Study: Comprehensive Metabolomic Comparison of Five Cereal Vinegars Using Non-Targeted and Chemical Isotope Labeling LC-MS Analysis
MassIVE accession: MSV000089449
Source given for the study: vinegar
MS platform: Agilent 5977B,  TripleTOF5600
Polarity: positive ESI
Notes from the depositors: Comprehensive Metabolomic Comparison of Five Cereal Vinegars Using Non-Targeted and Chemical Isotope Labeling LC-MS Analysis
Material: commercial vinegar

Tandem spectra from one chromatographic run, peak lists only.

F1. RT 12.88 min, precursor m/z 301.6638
70.0650:100 120.0778:46 183.1488:30 217.1275:27 209.1127:18 86.0922:15 227.1018:15 193.1286:13 187.0889:13 126.0527:11 156.1079:9 84.9553:9 257.1028:8 211.1400:7 199.1208:7 84.0417:7 71.0665:6 156.0841:6

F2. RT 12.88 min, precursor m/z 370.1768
120.0805:100 223.1054:21 177.1038:19 166.0838:16 103.0556:10 205.0886:7 370.1805:6 140.0681:4 77.0435:4 149.1060:2

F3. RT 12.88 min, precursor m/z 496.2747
272.1574:100 175.1087:49 496.2817:22 478.2021:22 129.1009:17 70.0667:17 158.0810:11 253.1560:10 218.0843:10 382.2982:10 360.1054:9 171.1128:9 213.1369:7 468.3790:7 86.0970:7 419.0822:7 419.1082:7 255.1401:5

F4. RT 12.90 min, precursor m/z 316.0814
165.0192:100 135.0456:68 121.0277:53 65.0412:45 152.0748:42 298.1451:23 169.0431:20 106.0619:18 209.0544:17 77.0459:15 97.0238:13 184.1005:10 196.0945:8 93.0330:7 107.0510:6 79.0554:5 149.0232:5 95.0860:4

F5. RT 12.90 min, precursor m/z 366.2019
223.1463:100 211.1440:19 195.1501:18 116.0658:18 152.1108:16 366.1968:16 110.0579:13 179.0914:12 348.2155:10 178.0848:10 70.0688:9 56.0532:8 165.0722:7 331.1810:7 145.0999:7 143.0890:7 320.1614:7 255.1784:6

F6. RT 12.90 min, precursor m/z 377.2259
377.2281:100 264.1424:67 70.0672:64 120.0819:62 184.1509:49 183.1545:26 71.0704:21 264.1297:19 137.0789:18 279.1744:17 121.0869:17 86.0987:17 248.1198:16 211.1373:15 317.1371:14 107.0474:8 212.1418:8 69.0724:6

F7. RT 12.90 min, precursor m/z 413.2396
86.0970:100 254.1489:33 132.1010:31 413.2370:19 70.0675:18 395.2889:16 367.2251:16 349.1892:15 141.0622:15 282.1432:14 367.1453:12 323.0884:11 395.1795:8 84.0458:6 84.0795:4 211.0897:3 113.0757:2

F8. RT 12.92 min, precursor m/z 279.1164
149.0234:100 201.0468:11 121.0287:8 231.1120:7 93.0334:5 65.0409:4 175.0800:4 91.0557:3 57.0725:3 173.0546:3 120.0807:3 130.0639:2 77.0410:2

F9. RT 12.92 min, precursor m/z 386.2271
86.0979:100 177.1024:91 149.1055:63 184.1303:47 72.0802:46 296.1648:42 275.1918:33 166.1213:32 199.1029:28 340.1073:27 70.0674:25 195.0780:21 186.0912:20 135.0892:17 129.1044:17 146.0594:12 99.0415:10 286.1320:8

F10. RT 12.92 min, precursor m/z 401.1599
343.1128:100 315.0877:84 383.1587:80 263.1143:63 197.1283:61 70.0696:58 217.0887:51 189.0724:42 247.0727:41 86.0987:32 330.1049:31 330.1228:31 320.0629:31 183.1201:29 279.0753:29 247.0980:27 221.0579:26 383.2038:25

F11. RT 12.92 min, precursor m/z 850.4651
648.3655:100 520.3137:83 421.2429:42 424.2583:36 169.1338:21 626.3376:20 197.1314:19 393.2389:18 424.2380:16 492.3162:16 203.1022:16 626.3622:15 430.2299:14 537.3409:14 331.1595:13 322.1778:13 313.1564:12 832.4370:7

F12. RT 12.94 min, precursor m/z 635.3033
203.1039:100 226.1143:79 447.2236:55 597.2570:53 217.1315:44 451.2268:42 598.2541:41 70.0658:39 551.2774:37 278.1490:36 617.3156:35 486.2486:31 599.2964:29 204.1061:28 244.1283:28 309.1890:26 581.3026:24 261.1485:22

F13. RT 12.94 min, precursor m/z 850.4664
648.3736:100 520.3144:78 424.2539:64 421.2430:53 492.3150:35 393.2516:30 169.1342:27 322.1743:26 331.1618:23 626.3464:21 430.2318:19 313.1526:18 296.1991:17 626.3228:16 197.1227:12 314.1344:12 203.1020:11 421.2596:11

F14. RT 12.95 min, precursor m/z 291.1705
70.0672:100 120.0779:37 194.1166:19 291.1674:18 217.1340:9 273.0714:4 103.0596:3 86.0939:3 175.0115:2 116.0526:2 93.0671:2 245.1047:2

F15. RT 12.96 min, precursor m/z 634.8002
203.0996:100 226.1166:73 597.2690:54 470.2318:45 389.1813:38 278.1513:34 70.0661:28 486.2165:28 614.3004:24 136.0759:21 217.1360:18 181.0995:16 120.0788:16 198.1272:14 486.2352:13 208.1057:12 323.1633:11 451.2382:10

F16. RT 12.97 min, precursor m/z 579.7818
426.2152:100 364.1729:72 226.1249:63 70.0679:60 346.1527:59 209.1086:43 426.1992:39 533.2698:39 235.1224:36 422.2228:35 115.0855:29 181.0977:11 345.1753:8 84.0446:8

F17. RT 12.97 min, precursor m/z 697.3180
582.2507:100 697.3234:94 227.1029:62 679.2861:37 374.1738:31 489.2176:24 342.1547:21 199.1063:21 342.1704:20 70.0687:18 120.0818:17 425.2027:17 349.1248:15 324.1584:14 661.2288:14 374.1524:12 217.1315:12 356.1755:12

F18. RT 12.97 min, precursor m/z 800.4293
244.1277:100 488.2430:71 317.1307:67 488.2660:63 782.4327:50 557.3140:42 411.2008:29 601.3179:26 557.2872:25 313.1925:25 226.1155:24 200.0999:20 302.1439:19 445.2341:15 183.0772:14 181.0967:14 177.0534:14 70.0701:12

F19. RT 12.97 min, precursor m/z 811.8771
811.8802:100 226.1195:72 227.1022:55 754.3406:48 486.2272:35 442.1870:27 389.1729:25 136.0805:24 344.1653:24 217.1267:24 597.2621:23 585.2891:23 557.2806:23 443.1950:20 421.1955:20 598.2608:16 597.2982:16 261.1215:10

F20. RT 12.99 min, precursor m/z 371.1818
371.1806:100 266.9981:35 250.9666:18 355.0694:12 73.0485:10 281.0527:7 265.0207:5 248.9844:5 222.9371:3 129.0522:3 149.0410:2 285.0061:2 101.0631:2 178.9968:1 178.9659:1 206.9907:1 147.0663:1 191.0037:1

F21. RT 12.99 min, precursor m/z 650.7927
360.1911:100 279.1361:70 441.2064:50 554.2503:43 70.0657:31 263.1472:26 337.1588:19 245.1155:17 217.1373:16 581.2761:13 442.1992:11 313.1552:9 209.0956:4 84.0428:2

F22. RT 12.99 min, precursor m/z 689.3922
689.3877:100 279.1326:13 183.1472:7 156.0757:5 322.1816:5 255.1405:5 534.3224:5 70.0663:4 407.2625:4 671.3170:4 211.1460:4 435.2625:4 671.2852:4 425.2007:3 465.2802:3 217.1292:3 322.1616:3 366.1475:3

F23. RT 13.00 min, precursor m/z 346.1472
225.0780:100 179.0695:86 251.0890:48 225.0665:31 209.0810:30 269.1030:27 151.0784:26 152.0500:14 226.0773:14 300.1192:12 286.1106:12 209.0688:10 193.0746:10 167.0673:9 70.0677:8 123.0907:8 86.0966:6 193.0835:6

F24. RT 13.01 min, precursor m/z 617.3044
599.2551:100 70.0685:22 110.0671:21 433.2069:20 213.1204:14 182.0951:13 301.0789:11 215.1349:10 181.1052:9 608.7532:8 70.0745:5 205.0520:5

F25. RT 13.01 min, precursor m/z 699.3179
351.0968:100 342.1757:99 584.2411:88 213.1235:73 583.2540:46 227.0926:26 70.0680:26 415.1551:23 229.1133:23 248.0646:21 376.1765:15 584.2814:14 228.1046:12 412.1213:8 371.1855:7 245.1356:6

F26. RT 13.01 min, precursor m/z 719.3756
371.1821:100 576.2488:43 622.2479:37 576.2147:7 350.1475:7 493.1963:6 465.1915:6 604.2394:6 378.1293:5 369.1381:5 622.2107:4 320.1513:3 226.1261:3 368.1546:3 267.0924:2 245.1113:2

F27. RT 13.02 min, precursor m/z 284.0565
225.0206:100 243.0340:38 168.9953:26 126.9852:22 174.9828:14 207.0111:11 72.9396:9 150.9803:8 120.9738:7 82.9576:7 70.9611:6 108.9729:6 177.0034:6 138.9792:5 86.9534:4 125.0013:4 56.9452:4 112.9718:4

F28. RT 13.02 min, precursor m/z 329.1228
98.9849:100 179.0721:92 225.0777:82 209.0824:42 167.0731:41 213.1238:34 251.0979:27 151.0760:21 137.0634:20 136.0491:20 118.0626:19 225.0630:17 91.0559:16 80.9716:16 186.0881:12 95.0533:11 199.1162:8 55.9374:4

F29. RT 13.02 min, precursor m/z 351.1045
248.0650:100 269.1916:66 287.1998:60 315.2070:53 333.2006:47 319.0848:42 251.1804:41 195.1161:35 231.1342:32 319.0632:28 199.1192:28 209.1395:26 120.0803:23 211.1475:19 291.1182:18 271.2128:17 167.0759:17 167.0868:17

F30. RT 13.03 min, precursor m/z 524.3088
314.2124:100 169.1339:71 308.1532:52 379.2362:43 197.1271:38 407.2386:25 70.0696:22 506.2620:15 120.0776:13 309.2045:12 217.1574:10 342.1330:9 213.1160:7 407.2130:7 225.1297:3 213.1310:2

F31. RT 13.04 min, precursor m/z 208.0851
153.0206:100 191.0382:51 55.0572:47 165.0229:47 132.9974:39 119.0149:37 56.9662:34 135.0100:34 82.9821:23 189.0227:19 110.9717:18 71.9545:18 179.0322:16 156.9942:15 55.0201:10 165.0551:10 161.0313:10 97.0990:10

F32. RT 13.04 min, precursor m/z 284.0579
225.0184:100 243.0292:38 168.9928:25 207.0111:18 126.9844:18 174.9812:13 72.9399:10 150.9872:10 176.9989:9 110.9543:6 125.0002:5 223.0009:5 56.9444:5 82.9580:4 179.0086:4 55.9370:4 70.9590:3 140.9966:3

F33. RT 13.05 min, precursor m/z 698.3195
698.3207:100 227.1016:60 583.2686:52 583.2360:38 343.1732:20 490.2274:19 228.1037:19 375.1717:17 199.1035:15 555.2692:14 489.2382:13 454.2126:13 555.2389:12 342.1727:12 374.1837:12 70.0657:11 374.1612:11 245.1283:9

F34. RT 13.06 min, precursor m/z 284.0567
225.0199:100 168.9928:36 243.0335:34 72.9386:19 126.9846:19 174.9832:14 150.9851:9 56.9442:8 176.9991:8 70.9601:8 120.9727:6 181.0269:6 223.0087:5 153.0021:5 108.9774:5 124.9726:5 154.9791:5 207.0152:5

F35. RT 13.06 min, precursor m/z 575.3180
215.1390:100 262.1173:62 217.0931:34 120.0798:26 361.1801:25 70.0663:18 197.1255:15 245.0928:14 317.1323:13 172.0746:7 485.0550:7 314.2159:5 415.1671:5 228.0681:5 220.0772:4 317.1147:4 147.0932:4 116.0674:3

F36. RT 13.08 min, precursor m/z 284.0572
225.0223:100 243.0301:40 168.9970:32 126.9842:18 72.9395:15 174.9846:13 150.9828:10 176.9992:10 207.0121:8 223.0071:8 120.9745:7 56.9451:7 55.9372:6 82.9587:5 70.9608:5 187.0034:5 261.0303:4 152.9993:4

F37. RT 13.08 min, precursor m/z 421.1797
383.1555:100 233.0701:49 401.1726:43 337.1532:15 215.0632:14 319.1495:12 339.1774:12 231.0802:12 365.1481:10 213.0706:6 187.0662:6 355.1664:6 301.1389:5 421.1772:5 355.1522:4 169.0608:4 159.0374:3 359.1443:3

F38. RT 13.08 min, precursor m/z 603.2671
415.1630:100 227.0588:55 209.0488:16 153.0218:3 245.0698:2 191.0389:2 397.1570:2

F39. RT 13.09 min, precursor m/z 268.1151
209.0479:100 227.0555:82 153.0213:49 268.1142:42 224.1479:26 191.0319:23 179.0346:22 165.0215:16 182.1071:7 105.0014:7 194.0564:6 56.9660:6 191.0475:6 135.0045:5 138.9996:5 71.9544:5 119.0149:4 107.0810:4

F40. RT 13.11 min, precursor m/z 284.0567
225.0204:100 243.0301:30 168.9941:30 126.9848:17 177.0004:10 174.9814:9 207.0105:9 72.9396:9 150.9824:8 223.0126:8 56.9454:7 120.9707:7 153.0009:5 146.9881:5 70.9614:4 112.9655:4 55.9374:4 134.9873:3

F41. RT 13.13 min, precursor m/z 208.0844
153.0232:100 55.0565:30 71.9569:29 56.9665:24 91.0538:16 120.9955:14 171.1038:11 135.0110:7 162.0853:5 84.9574:4

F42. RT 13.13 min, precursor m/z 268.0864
209.0480:100 227.0589:87 191.0352:49 153.0203:44 165.0151:37 179.0356:24 137.0203:14 224.1492:12 135.0132:9 56.9674:6 54.0385:6 197.0534:6 82.9776:5 77.0409:5 121.0010:4 147.0118:4 71.9504:3 196.1026:3

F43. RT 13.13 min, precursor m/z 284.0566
225.0229:100 243.0316:61 168.9987:35 126.9820:31 174.9840:22 72.9385:19 207.0189:19 125.0014:14 177.0045:13 267.1642:12 150.9831:11 56.9429:11 151.0278:10 112.9646:10 154.9737:10 170.9654:9 82.9617:9 120.9732:9

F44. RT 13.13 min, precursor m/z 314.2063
209.0541:100 227.0627:80 144.1033:65 86.0954:44 153.0226:33 70.0686:31 227.0492:20 268.0958:19 191.0402:18 143.1138:18 161.0270:11 143.1315:11 71.9587:10 180.0794:8 153.0297:7 149.0976:7 148.0363:7 248.9934:5

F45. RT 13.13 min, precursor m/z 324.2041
139.1134:100 289.1772:36 157.1205:32 121.1005:26 149.0278:24 279.1010:17 261.0783:16 157.1009:14 157.1074:14 175.1331:13 251.1292:12 129.0685:11 55.0568:11 218.8261:11 213.1701:11 97.0310:10 81.0760:9 130.0621:8

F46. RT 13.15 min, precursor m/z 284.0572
225.0211:100 243.0333:42 174.9777:34 126.9868:31 168.9933:30 150.9843:19 177.0066:18 174.9930:15 70.0677:14 138.9770:12 126.9480:10 122.0510:10 55.9356:8 153.0026:8 79.0596:8 120.9815:7 108.9748:7 72.9394:6

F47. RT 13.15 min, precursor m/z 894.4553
894.4476:100 650.3481:97 409.2063:56 522.2912:54 381.2057:24 245.1135:14 539.3190:12 173.1302:11 373.1709:11 363.2087:11 201.1166:9 355.1540:9 381.2263:9 391.2046:7 209.0947:6 391.1771:6 494.3158:4 181.0997:4

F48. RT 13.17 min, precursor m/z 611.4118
213.1596:100 312.2286:84 425.3148:79 185.1644:69 611.4195:39 187.1120:32 356.0790:29 355.0738:26 221.0853:21 259.1962:21 397.3099:15 353.2359:14 266.9999:13 397.3274:12 160.1333:11 187.1009:11 197.1226:10 281.0492:9

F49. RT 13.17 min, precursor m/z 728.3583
337.1486:100 279.1339:56 450.2244:27 422.2414:18 450.2446:12 209.0821:11 502.2780:8 181.0936:8 320.1371:7 319.1421:6 310.1305:6 101.0685:6 70.0652:5 208.1078:2

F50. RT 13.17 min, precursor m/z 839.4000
244.1380:100 520.2903:75 226.1178:68 715.2258:44 582.2355:40 629.3051:31 616.3024:31 339.1984:30 293.1223:28 70.0722:21 621.3126:21 616.3205:21 581.2825:20 500.2432:18 244.1154:13 147.0710:10 469.2271:9 469.2669:9

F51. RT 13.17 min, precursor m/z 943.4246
833.3771:100 832.3976:44 813.3978:44 786.3704:43 578.2819:37 558.2764:36 870.4125:34 832.4310:33 439.1740:32 814.3600:22 275.1463:19 147.0778:19 687.3008:10 540.2388:9 342.1771:7 276.1257:6

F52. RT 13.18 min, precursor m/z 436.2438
178.0888:100 436.2390:78 72.0840:76 281.1468:63 418.2629:61 339.1541:55 86.0999:52 281.1278:50 418.1424:46 165.0636:39 259.2104:36 136.0752:26 132.0782:26 55.0598:22 201.1052:21 129.0667:17 418.2318:15

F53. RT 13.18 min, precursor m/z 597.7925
578.2864:100 263.1315:100 263.1487:42 226.1309:32 209.0910:31 70.0684:31 240.0979:24 483.2209:20 385.1955:18 338.1451:17 294.1729:16 450.2596:13 354.1673:12 351.1223:12 339.2035:11 242.1535:10 101.0736:9 86.0996:9

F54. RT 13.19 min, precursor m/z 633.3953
633.3954:100 562.3518:14 213.1197:14 562.3776:11 298.1012:10 259.2115:8 465.2871:6 281.1804:5 244.1438:3 70.0657:3 518.2294:3 213.1477:3 167.0691:3 375.2081:3 281.1910:2 245.1366:2 160.1245:2

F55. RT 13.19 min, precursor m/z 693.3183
693.3137:100 621.2587:15 493.2220:5 576.2354:4 604.2288:3 350.1466:2 299.1218:2 231.0716:1 475.1871:1 302.1376:1 70.0701:1 675.2188:1 657.2137:1 259.1967:1

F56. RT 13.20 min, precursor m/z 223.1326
190.9996:100 207.0292:75 118.9975:10 162.9686:9 189.0217:9 133.0129:7 160.9562:6 164.9828:5 175.9746:5 119.0847:5 73.0469:5 91.0525:4 188.9812:3 71.0333:3 178.9562:2 209.0035:2 75.0255:2 147.0245:2

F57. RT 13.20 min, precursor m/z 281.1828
281.1791:100 150.0273:27 151.0329:23 149.0272:20 183.0936:13 205.0189:11 265.0116:9 81.0357:8 222.0901:8 149.0605:7 265.0289:6 148.9029:5 103.0577:4 249.0000:3 137.1277:2 121.0297:2

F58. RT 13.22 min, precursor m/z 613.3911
415.2562:100 155.0817:29 268.1668:28 613.3876:19 397.2445:19 148.0967:9 300.1858:8 466.2993:8 240.1656:6 261.1833:6 243.1702:5 595.3962:5 86.0963:3 127.0862:3 171.1510:3 70.0673:3 367.2255:3 259.1940:2

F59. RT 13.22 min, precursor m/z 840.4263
597.2996:100 840.4269:86 244.1264:50 441.2484:36 469.2413:35 389.2187:15 233.1645:14 486.2704:13 328.1617:12 356.1602:10 120.0815:10 242.1539:5 147.0780:5 458.2529:5 261.1586:5 209.0853:4 595.3737:3 372.1744:3

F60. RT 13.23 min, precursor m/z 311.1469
311.1482:100 252.1562:86 248.1742:37 206.1481:32 207.0292:27 251.1199:25 170.0520:16 150.0883:16 164.1045:14 294.1741:13 91.0509:10 122.0594:10 93.0698:7 195.0918:6 165.0994:6 248.1918:5 160.1102:4 121.0924:3

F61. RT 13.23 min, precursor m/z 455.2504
322.0895:100 138.0533:81 310.1772:75 337.1246:73 455.2541:68 110.0564:47 409.1760:43 320.1503:43 86.1005:39 265.0538:35 251.1432:34 228.1323:32 223.1514:32 368.1301:31 205.1108:30 338.1658:29 337.0611:29 337.1518:29

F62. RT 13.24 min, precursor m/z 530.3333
530.3336:100 272.1536:14 241.1388:13 512.3310:12 169.1367:9 70.0681:7 213.1380:7 399.2272:7 184.1127:6 197.1187:6 286.1588:6 120.0785:5 195.1543:5 223.1262:5 84.0818:5 371.2443:5 399.2520:4 231.1112:4

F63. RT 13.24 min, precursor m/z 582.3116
245.1131:100 261.1022:27 537.2886:18 70.0660:15 241.1618:14 227.1060:11 86.0990:11 261.1235:9 394.2400:9 338.0996:8 213.1152:8 546.2281:8 201.0875:7 281.0864:5 520.2680:5 201.0561:5 185.1702:4 394.1531:4

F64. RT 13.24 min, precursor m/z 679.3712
245.1125:100 679.3661:56 435.2608:26 407.2668:19 564.3351:16 86.0978:14 358.1993:13 564.3131:12 661.3613:10 436.2645:9 294.1831:9 408.2676:7 294.1679:7 244.1357:7 209.0950:7 200.1842:6 407.2417:5 407.2822:4

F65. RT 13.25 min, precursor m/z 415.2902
211.1510:100 379.2978:84 69.0743:64 70.0686:58 302.2050:45 86.0945:44 72.0835:44 161.0938:44 140.0739:41 195.1035:36 100.0355:34 251.0403:27 175.1141:23 171.1182:23 397.2511:17 86.1050:16 239.1491:13 180.1387:12

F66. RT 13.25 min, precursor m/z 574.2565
574.2637:100 394.1598:23 229.1585:10 283.1379:6 379.1136:5 335.1711:5 477.1966:4 396.1653:4 86.0952:4 328.1560:4 295.0982:3 213.1279:3 430.1647:3 178.0574:3 363.1393:3 412.1590:2 400.1762:1 316.1877:1

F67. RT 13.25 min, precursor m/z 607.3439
364.2289:100 251.1434:65 336.2280:63 571.1375:49 492.2869:48 469.1188:40 409.0850:36 86.0957:28 223.1408:27 138.0540:26 242.1569:26 589.1633:22 361.0641:21 227.0985:19 553.1412:18 349.0766:18 535.1370:18 523.1127:18

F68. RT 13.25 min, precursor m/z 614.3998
259.2042:100 416.2570:80 415.2563:56 160.1314:46 155.0839:29 269.1678:21 368.2424:17 467.2964:16 156.0898:13 596.2010:13 510.2384:10 86.0995:9 398.2521:9 398.2296:8 72.0802:8 397.2688:7 596.2861:7 464.1599:6

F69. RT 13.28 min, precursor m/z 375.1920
235.0702:100 86.0959:96 132.1005:75 283.1340:71 253.0864:57 263.0720:45 121.9895:41 154.0522:38 293.1285:36 350.1652:32 197.1302:31 311.1203:30 84.0434:26 199.1306:24 350.1849:24 170.0450:23 139.9994:23 198.1318:16

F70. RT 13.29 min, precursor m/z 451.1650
364.1298:100 410.1322:80 382.1384:69 251.0436:51 297.0570:35 269.0574:28 410.1527:26 336.1351:23 281.0595:22 297.0425:20 223.0466:20 240.0025:19 271.1081:15 255.1133:15 139.9819:13 154.9927:13 136.0795:12 137.9710:11

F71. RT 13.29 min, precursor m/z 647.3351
647.3354:100 629.3224:74 532.2778:10 532.2579:8 550.2828:6 486.2747:5 291.1253:4 358.2112:4 487.2486:4 612.2961:3 245.1016:3 514.2748:3 585.3237:3 379.2028:3 282.1470:3 629.3813:3 404.2281:2 486.2478:2

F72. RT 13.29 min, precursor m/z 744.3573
244.1296:100 744.3619:48 245.1283:12 147.0771:8 372.1885:5 70.0687:5 227.1040:4 354.1942:4 352.1534:4 130.0514:4 86.0990:4 241.1068:3 344.1982:3 724.2672:3 501.2377:3 392.1976:3 353.2025:2 726.1884:2

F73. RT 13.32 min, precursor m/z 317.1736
86.0981:100 197.0799:66 70.0665:57 167.0728:52 105.0730:43 120.0787:41 225.1707:40 211.1113:39 198.0841:38 186.0845:37 132.0942:36 72.0855:34 157.1031:34 133.1028:31 227.1306:30 119.0773:29 211.0939:29 137.0647:24

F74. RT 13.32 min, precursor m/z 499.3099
144.1032:100 199.1792:65 255.1294:54 342.1539:40 499.3158:38 229.1528:34 481.2238:26 227.1718:26 402.1763:24 356.2251:23 181.0934:23 337.1378:22 86.0945:22 70.0684:22 196.1314:20 167.0655:19 245.1102:19 308.0563:17
